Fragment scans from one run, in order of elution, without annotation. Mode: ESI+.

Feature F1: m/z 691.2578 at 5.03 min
- > 50 %: 691.2546
- 15–50 %: 210.1383	245.0766	462.6727	483.0428	616.0368	616.2328	659.0151	659.2258	663.8157
- ≤ 15 %: 130.0783	207.2063	208.9153	273.1033	317.1370	321.0573	361.1831	377.1230	432.6822	452.9185	459.1886	513.1952	612.0911	614.2849	633.4114	652.0780	654.7966	673.2533

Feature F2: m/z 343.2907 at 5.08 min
- > 50 %: 240.2256
- ≤ 15 %: 99.0655	109.0892	110.0560	130.0624	137.0532	161.0501	172.1126	183.1680	190.8368	222.9677	230.8820	239.1377	240.9734	241.2284	242.2384	243.2376	267.2023	281.0545	320.1495	326.0094	341.2331

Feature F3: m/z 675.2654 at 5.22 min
- > 50 %: 675.2648
- 15–50 %: 643.2402	645.2540	657.2547
- ≤ 15 %: 157.0762	197.0491	202.0110	204.0818	215.1037	260.2262	274.8141	277.1721	285.3232	330.2983	337.1021	343.9854	370.8404	426.0215	540.2699	577.9668	588.0270	631.0719	634.2219	644.2418	646.2601	651.0425	655.0150	658.2606

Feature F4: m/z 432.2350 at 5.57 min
- > 50 %: 107.0732	119.0738	135.0706
- 15–50 %: 91.0411	120.0782
- ≤ 15 %: 54.9720	85.0069	89.0463	112.0673	116.0611	117.0678	125.0842	129.0417	133.0540	133.0907	136.0866	147.0582	151.0664	174.9512	194.9699	196.1264	215.0948	293.1358	295.1365	317.0764	322.9869	346.9817	354.2887

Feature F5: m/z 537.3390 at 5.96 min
- > 50 %: 420.3044	421.3113
- 15–50 %: 135.0657	229.1393	279.1312	310.7892	420.1820
- ≤ 15 %: 133.0975	161.1256	167.0307	190.0848	198.0744	223.1277	283.1209	294.2155	299.0984	308.7605	323.7803	329.2510	341.1592	353.0772	363.7538	365.2643	367.2198	420.3539	422.3117	423.3173	457.4090

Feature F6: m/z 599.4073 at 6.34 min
- > 50 %: 221.1442
- 15–50 %: 111.0363	177.0849	197.1327	203.1319	372.2157	507.3445
- ≤ 15 %: 114.0438	119.0769	123.0674	142.9310	147.1061	149.0850	185.1252	191.1306	211.1410	226.9959	261.1600	299.2254	311.1855	319.2180	339.2198	367.1856	412.9684	413.2609	482.2953	519.3554	583.0000

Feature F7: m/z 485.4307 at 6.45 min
- > 50 %: 485.4300
- 15–50 %: 116.0605	158.0768	345.8755	371.1594	376.0108	426.3497
- ≤ 15 %: 101.0442	112.0668	114.0799	135.1028	138.0744	140.0578	186.0664	217.1464	238.1886	295.1167	314.9386	343.0015	344.9555	351.6781	373.2021	387.1239	389.1643	395.8793	405.1606	428.3756	441.4464

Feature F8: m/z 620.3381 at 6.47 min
- > 50 %: 620.3290
- ≤ 15 %: 130.0532	132.0880	135.0820	140.0743	143.0784	146.9712	147.1062	159.1058	245.1604	246.1310	248.1639	288.1526	296.2481	309.1026	334.2006	339.1686	355.0787	355.1598	357.1817	372.7376	393.1510	403.1944	437.0760	468.6591	498.2224	543.1151	548.9725

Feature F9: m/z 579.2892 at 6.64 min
- > 50 %: 301.1381
- 15–50 %: 302.1383
- ≤ 15 %: 109.0842	121.0484	144.1100	145.0925	161.0879	169.0720	171.0085	174.0977	197.1307	199.1336	205.0768	207.1388	208.2031	221.1471	223.1072	223.1428	228.7365	245.0671	247.1660	255.1109	301.1848	330.8331	380.9417	418.1231	446.1955	519.1111

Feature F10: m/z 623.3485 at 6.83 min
- > 50 %: 623.3474
- 15–50 %: 97.0867	121.0877	122.0456	134.1086	156.0636	157.0735	175.0064	184.0597	197.0630	215.1764	248.1419	260.1490	265.1038	266.1115	291.1650	328.3392	334.9059	335.0296	338.1016	355.1584	371.1523	390.2177	428.8199	438.8855	507.1779	529.2189	621.4654

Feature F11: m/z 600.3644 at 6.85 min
- > 50 %: 244.1285
- 15–50 %: 134.0832	245.1311
- ≤ 15 %: 81.1042	83.0369	105.0665	123.1045	133.1504	135.1052	180.1325	181.7772	193.7756	207.1433	225.7907	240.1872	250.1777	263.8884	268.1796	269.1980	294.1955	300.9406	337.0965	347.0857	357.2390	385.1866	399.1772	541.2269	544.2232

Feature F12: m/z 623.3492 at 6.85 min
- > 50 %: 355.1637	623.3532
- 15–50 %: 109.0842	139.0856	157.1210	160.0652	211.1018	216.9093	244.1249	248.8002	290.1670	290.9279	291.0738	337.1026	337.3226	356.1652	386.2447	466.7378	523.2684	524.2920	524.9841	597.3334	621.3966	621.5453
- ≤ 15 %: 200.0689	296.9913	512.2723	605.3375

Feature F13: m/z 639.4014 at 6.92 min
- > 50 %: 639.4005
- ≤ 15 %: 118.0271	123.1044	136.0380	167.0951	234.0252	308.7567	326.1880	337.0994	391.9773	404.2307	422.6676	449.2618	450.2889	453.2524	468.2873	485.2985	486.3032	537.3443	547.3389	574.1688	581.3503	612.7842	620.8612	621.3869	622.3929	625.2674	637.8965

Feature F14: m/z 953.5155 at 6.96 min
- > 50 %: 337.1016
- 15–50 %: 338.1041	639.4000
- ≤ 15 %: 158.0744	196.8594	204.0306	296.1935	323.0907	333.1913	333.7866	336.0604	339.0992	339.2017	411.2818	479.3230	482.3831	484.6779	503.1840	516.0947	561.2483	589.9471	640.4045	655.8293	726.2100	751.0827	798.7831	823.5519	946.7151

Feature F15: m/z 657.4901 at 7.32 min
- > 50 %: 657.4918
- 15–50 %: 190.0166
- ≤ 15 %: 109.0863	115.0419	158.9655	258.1524	262.2505	270.8019	293.9706	296.2518	299.0092	303.2072	357.0822	363.1026	382.2429	429.1705	472.1691	474.2751	481.2587	512.2141	530.2398	534.4930	536.2372	540.9266	565.0508	570.1609	594.2137	655.4534

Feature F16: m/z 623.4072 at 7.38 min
- > 50 %: 623.4026
- 15–50 %: 265.1108	295.1709	399.7180	553.3932	605.3946
- ≤ 15 %: 131.0735	133.0863	157.0888	183.1092	185.0945	231.0578	240.8503	247.0508	249.1696	302.8441	313.0440	330.9060	341.1674	348.2908	371.1817	386.1786	461.4196	477.2456	481.2841	514.3312	531.3715	565.1363

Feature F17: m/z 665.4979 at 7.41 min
- > 50 %: 148.0035	540.4736
- 15–50 %: 129.9948	337.0985	355.2230	386.1939	558.4867	665.4954
- ≤ 15 %: 139.0223	174.9540	178.0865	196.8623	243.2811	257.0930	267.1276	304.8397	348.1977	348.2793	397.1820	481.2749	511.0089	518.5002	541.0605	541.4810	542.4856	603.9396	623.0529	663.4110

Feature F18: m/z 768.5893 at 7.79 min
- > 50 %: 184.0670
- 15–50 %: 53.0461	149.0901	256.8190	305.7392	318.1111	490.6539	554.5907	768.5909
- ≤ 15 %: 91.0651	171.1619	254.8538	293.0985	301.2061	312.7798	314.7799	315.9025	341.1926	349.1944	360.9427	392.1860	450.9700	484.3235	495.2602	548.6375	550.6210	565.3481	687.4847

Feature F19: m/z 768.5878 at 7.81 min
- > 50 %: 184.0652
- 15–50 %: 185.0681	550.5919	768.5878
- ≤ 15 %: 76.9806	79.8912	99.1169	178.1129	182.9905	204.0532	235.9481	251.8604	256.8252	280.9378	312.7774	337.2603	366.9648	376.7154	444.4420	451.2527	487.3378	504.9422	521.1193	565.4235	646.4045	664.0302	683.0510	733.1419

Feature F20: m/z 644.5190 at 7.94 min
- > 50 %: 262.2477	500.4833	518.4927
- 15–50 %: 501.4862	519.4943
- ≤ 15 %: 81.0559	89.0445	93.0567	100.0594	113.0863	119.0755	123.0735	133.0922	173.1443	245.2172	263.2484	274.1752	280.2569	281.2617	334.3098	341.7363	370.2537	501.5329	502.4941	520.5004	522.5500	532.4756	625.5053

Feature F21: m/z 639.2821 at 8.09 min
- > 50 %: 552.2723	553.2778	639.2789
- 15–50 %: 262.2488	493.2601	500.4863	518.4930	551.2524	554.2758	579.2599
- ≤ 15 %: 126.0981	140.8944	200.8485	237.2906	260.1107	262.2890	280.8546	319.2538	332.2847	390.0670	479.1097	486.2007	499.2897	503.2508	537.2462	538.2542	549.8627	607.2424

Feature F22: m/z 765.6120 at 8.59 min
- > 50 %: 184.0649
- 15–50 %: 402.2960	492.6606	548.6060	765.6190
- ≤ 15 %: 96.9065	98.9725	111.1055	134.9942	245.9797	258.8105	269.2173	337.0941	353.1147	370.7464	371.1617	405.7329	436.8639	462.3884	482.6971	486.0264	488.6575	514.4969	525.9222	546.5810	604.7697	646.2780	665.5009

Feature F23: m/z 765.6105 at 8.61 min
- > 50 %: 184.0648	765.6122
- 15–50 %: 86.0867	120.0920	254.8185	256.8208	388.7096	402.3021	488.6501	623.2451
- ≤ 15 %: 124.9952	136.1027	149.0874	198.8472	253.0224	309.0882	316.7965	338.9156	343.2146	345.1508	374.8124	445.2170	465.3850	483.2820	490.6562	494.6565	500.8136	511.2685

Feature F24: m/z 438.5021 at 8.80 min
- > 50 %: 438.4999
- ≤ 15 %: 98.9014	108.8954	112.9877	123.1089	124.9288	125.1200	130.0715	137.1231	164.9258	169.0205	186.2104	186.2294	208.0170	242.2773	270.3079	277.1194	283.9985	314.2866	318.1965	335.0629	338.1959	343.1418	362.4363	390.3147	432.8518	436.1668	436.2706

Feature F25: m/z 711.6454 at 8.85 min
- > 50 %: 367.3157
- 15–50 %: 368.3192
- ≤ 15 %: 87.9634	95.0737	107.0423	133.0954	167.9856	168.0531	183.0095	183.0552	191.0181	226.0268	237.0152	254.8166	260.9868	274.2938	281.1480	300.2858	340.0481	345.1552	365.2975	366.3008	369.3217	371.6832	421.3162	491.2736	543.2730	561.2720

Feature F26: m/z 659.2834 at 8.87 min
- > 50 %: 659.2839
- 15–50 %: 542.2291	627.2518	628.2733	629.2649
- ≤ 15 %: 96.0669	196.0515	198.8531	211.1336	258.8172	276.2616	277.0564	321.2105	333.1551	343.0533	371.1507	382.6938	411.2981	427.3439	459.3803	470.3566	522.2004	527.1983	528.2058	538.5157	541.2245	585.2640	605.6409

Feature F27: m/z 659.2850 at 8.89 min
- > 50 %: 659.2873
- 15–50 %: 542.2186	627.2573	629.2695
- ≤ 15 %: 121.0900	124.0748	148.9470	157.1061	164.9385	193.1479	203.0862	245.8397	286.8262	309.9073	313.1035	485.2604	520.7750	527.2082	528.2015	534.4686	543.2849	581.2119	581.7056	594.6790	597.2704	628.2593	630.2705	631.2321

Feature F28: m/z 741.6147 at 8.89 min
- > 50 %: 741.6174
- 15–50 %: 116.0584	123.0714	133.0266	258.8113	302.3390	365.7794	367.7788	369.7766	372.7380	380.3156	381.3161	422.7818	423.7445	439.3885	739.6144
- ≤ 15 %: 145.9296	161.1259	209.0791	256.8148	284.2900	314.7766	350.7955	371.8284	377.2148	395.0061	415.8314	420.7871

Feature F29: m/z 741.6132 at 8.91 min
- > 50 %: 741.6155
- 15–50 %: 116.0570	254.8175	364.8157	365.7848	367.7799	369.7779	380.3102	381.3185	393.3367	418.7807	420.7953	439.3851	595.2463
- ≤ 15 %: 111.9728	146.9810	197.1358	200.8599	256.8137	265.2433	289.9896	291.1044	304.1218	306.7448	334.9864	419.8161	423.7394	547.4139

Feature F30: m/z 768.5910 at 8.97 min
- > 50 %: 184.0644
- ≤ 15 %: 132.0423	148.1739	167.0899	178.9869	185.0694	198.8503	251.1227	313.2158	314.7797	372.7382	374.7260	381.8578	394.8003	419.9622	425.7546	430.6909	431.9419	432.6877	434.7019	524.1414	536.8328	550.6011	550.6365	608.5742	610.5766	627.2670	765.5327

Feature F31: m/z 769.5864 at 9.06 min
- > 50 %: 184.0654
- 15–50 %: 280.9049
- ≤ 15 %: 89.0465	124.9867	133.0749	185.0620	196.8569	229.9893	254.8247	264.8422	283.2086	326.1606	349.9436	365.8049	369.7789	370.7451	371.2161	394.3271	414.2427	429.3932	455.8469	461.2701	487.8127	507.8596	523.3371	544.6384	554.6003	627.5222

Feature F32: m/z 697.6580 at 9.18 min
- > 50 %: 360.3191
- 15–50 %: 361.3213
- ≤ 15 %: 175.0986	192.1792	199.9198	204.9516	233.0561	237.1589	239.7251	254.8570	273.0045	287.2335	321.3065	324.8044	335.9801	344.7969	362.3328	363.2924	372.7069	372.7421	374.7168	397.0589	399.9320	449.2577	525.3073	550.6367	637.4849	655.4423

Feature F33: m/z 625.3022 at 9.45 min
- > 50 %: 625.3002
- 15–50 %: 551.2680	552.2674	578.2531	579.2542
- ≤ 15 %: 95.0757	158.9556	168.0424	285.9114	297.8487	379.4306	431.3850	462.2526	463.2122	490.2377	491.2162	492.2076	518.2278	522.2842	550.2535	550.4277	553.2676	577.0360	579.0673	579.9286	580.2568	593.2762	594.2704

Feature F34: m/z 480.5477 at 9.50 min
- > 50 %: 480.5455
- 15–50 %: 83.0714	337.1004
- ≤ 15 %: 80.9348	105.0564	111.0700	150.0043	156.9575	169.0877	172.1648	184.0626	187.0656	199.1026	211.1019	228.2589	242.8442	243.0580	253.0167	257.2908	285.2562	285.8676	299.0677	309.1449	338.1098	339.2642	363.1659	368.4366	451.2575

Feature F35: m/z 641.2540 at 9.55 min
- > 50 %: 641.2521
- 15–50 %: 133.0731	262.2473	500.4755	581.2285	583.2358
- ≤ 15 %: 119.0705	138.8960	151.9928	193.0070	211.0268	215.1387	279.1483	324.3176	357.1347	371.2426	402.7454	415.2544	438.8902	520.2307	531.2243	545.2674	551.1689	582.2387	605.2856	611.2159	627.5017	638.5950

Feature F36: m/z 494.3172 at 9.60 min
- > 50 %: 365.1665
- 15–50 %: 253.0320	309.1001	366.1656	399.3549	417.3694	421.2299	492.5451
- ≤ 15 %: 97.0888	100.9724	107.0732	121.0901	125.1232	137.1203	139.9756	142.9288	205.1864	264.0435	310.1084	327.1151	377.3762	396.3889	399.2131	400.3618	418.3716	477.3037	477.3495	479.2885

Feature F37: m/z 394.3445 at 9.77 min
- > 50 %: 394.3450
- 15–50 %: 134.0866	135.0909
- ≤ 15 %: 82.9299	89.0258	109.0884	117.0551	119.0554	122.0898	126.0602	127.8455	135.9686	136.0474	184.8778	185.8823	215.1359	249.1612	265.1075	281.2048	290.2436	293.1227	295.1615	299.0850	305.1871	322.2486	323.2527	323.2983	360.1731

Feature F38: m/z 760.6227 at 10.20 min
- > 50 %: 432.6961	490.6518
- 15–50 %: 254.8146	256.8163	302.7339	309.8171	343.6510	355.8708	371.1616	372.7379	374.7306	388.7188	389.9151	413.1357	430.6950	434.6920	478.5327	486.6582	488.6588	546.6200	548.6139	550.6074	608.5715	628.9533
- ≤ 15 %: 166.0856	196.8639	261.0678	602.6279

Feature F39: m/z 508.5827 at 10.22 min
- > 50 %: 508.5786
- 15–50 %: 184.8792	209.0762	236.1010	287.1866	474.1236
- ≤ 15 %: 121.0922	128.0681	175.0224	184.9591	187.1365	205.1425	208.8981	239.9994	242.8411	255.2382	274.1885	280.9914	287.0451	287.1630	296.8749	308.8024	310.3098	323.1945	336.8029	343.8123	350.9445	426.2106

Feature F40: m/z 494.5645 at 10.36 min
- > 50 %: 494.5652
- 15–50 %: 270.3059
- ≤ 15 %: 115.0609	119.9898	138.8979	139.0385	145.0925	151.9951	156.1406	169.0361	196.8537	204.0560	206.8856	208.8920	215.8476	232.0950	235.1334	239.0330	239.0853	263.0911	268.2983	292.8159	307.1100	307.1553	309.1025	405.2366	409.2160	492.5606

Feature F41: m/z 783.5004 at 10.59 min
- > 50 %: 783.5010
- ≤ 15 %: 124.0755	143.0640	186.1285	195.1419	209.0815	225.8799	240.9174	254.8113	256.8120	260.8065	271.1056	289.9449	296.2443	372.7364	374.7355	410.8015	430.6922	430.7400	432.6826	434.6891	459.7099	488.6529	543.4803	544.6239	575.3785	584.7911	587.5633

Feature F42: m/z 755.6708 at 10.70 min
- > 50 %: 488.6544	490.6549
- 15–50 %: 151.9989	256.8232	258.8138	372.7328	374.7324	428.6980	430.6982	432.6931	434.6918	436.6877	486.6607	487.6985	492.6533	541.6593
- ≤ 15 %: 167.0961	332.8905	374.2403	381.7652	385.9910	429.7296	431.7360	455.3206	489.6939	546.6160	548.6254	573.9743

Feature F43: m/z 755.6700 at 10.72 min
- > 50 %: 430.6938	432.6912	434.6892	488.6555	546.6177
- 15–50 %: 204.9690	254.8190	256.8128	258.8146	267.1278	314.7803	376.7297	376.7789	378.8151	384.4382	402.7122	420.0159	428.7020	429.7360	431.7372	436.6821	485.6940	486.6657	489.7024	522.0872	541.6559	631.2924	751.6011

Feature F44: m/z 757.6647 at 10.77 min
- > 50 %: 488.6549	490.6513
- 15–50 %: 254.8168	258.8116	374.7332	378.7342	395.3109	430.6918	432.6949	434.6913	434.7487	436.6855	544.6093	546.6197	548.6144
- ≤ 15 %: 117.0724	164.0998	166.0922	179.0645	256.8187	272.9493	329.3134	370.7403	428.6989	469.8660	485.6978	486.6569	491.6895

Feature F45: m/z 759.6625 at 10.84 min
- > 50 %: 432.6900	490.6523	492.6501	546.6071
- 15–50 %: 80.9360	101.0602	191.9974	196.8566	204.1271	256.8178	258.8141	308.2365	312.7832	314.7740	370.7375	372.7427	374.7285	376.7251	388.7063	428.6987	430.6994	434.6841	541.6522	544.6092	548.6115	598.6747
- ≤ 15 %: 254.8237	283.8408

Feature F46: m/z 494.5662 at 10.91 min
- > 50 %: 494.5669
- 15–50 %: 220.0803	362.2059
- ≤ 15 %: 113.0061	138.9006	139.0741	140.0582	146.8607	211.0329	224.0142	237.0993	238.1033	250.9658	256.8181	258.8182	258.9327	260.9808	284.2904	290.9386	296.2488	307.1631	319.0520	401.7955	420.2403	461.8213	475.6837	491.4463	493.0080

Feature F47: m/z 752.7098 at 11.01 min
- > 50 %: 430.6951	432.6936	486.6566	488.6526
- 15–50 %: 106.9519	181.1238	198.8545	226.0926	233.0139	254.8186	256.8149	283.3289	307.2464	346.8489	372.7322	374.7349	376.7279	381.7534	427.7346	428.6965	434.6919	483.6926	485.6989	487.3165	487.6918	490.6517	519.2673	573.4313

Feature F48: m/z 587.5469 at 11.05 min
- > 50 %: 587.5490
- 15–50 %: 248.0946
- ≤ 15 %: 89.9720	96.9088	123.1136	193.0710	197.0803	197.1166	198.8621	200.8521	211.0330	231.1185	242.7858	271.1395	283.0919	294.2235	321.9099	326.0174	326.8040	358.1581	383.2626	383.9439	409.1691	411.1620	444.3260	460.0632	511.4415	585.4744

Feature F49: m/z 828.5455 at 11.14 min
- > 50 %: 166.0891
- 15–50 %: 124.0754	165.1053
- ≤ 15 %: 105.9754	106.9930	126.0788	139.0247	152.8913	162.0955	163.0910	164.1099	168.0269	168.1031	198.8552	200.8543	254.8224	260.0661	278.2856	374.7357	408.9232	441.1381	447.3096	515.4767	520.1177	558.4174	586.7461	683.0521	685.4407

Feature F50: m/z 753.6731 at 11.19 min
- > 50 %: 430.6968	432.6920	488.6533	490.6530
- 15–50 %: 156.8349	198.8575	254.8202	255.0956	256.8222	328.7617	374.7320	378.7255	389.1143	427.8502	428.7083	430.7717	434.6861	465.0009	479.0463	485.7013	486.6602	543.6458	543.6817	547.1031
- ≤ 15 %: 140.8949	258.8127	283.8414	544.6158

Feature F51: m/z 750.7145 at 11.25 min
- > 50 %: 430.6935	432.6925	488.6504
- 15–50 %: 256.8198	370.7324	372.7378	374.7340	376.7258	402.2729	425.7406	428.6946	434.6838	480.7437	481.6968	483.7025	486.6531
- ≤ 15 %: 149.0440	215.1444	258.8192	312.7802	376.8015	380.7879	427.7284	482.7325	486.3993	490.6563	512.5601	543.6388

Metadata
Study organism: Porites
Instrument: maXis
Study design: Metabolomics of coral and algal interface samples, with Porites coral listed as the organism. Blanks and pooled QC runs are included.
Method: maXis QTOF
Data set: Coral Interface Metabolomics
Accession: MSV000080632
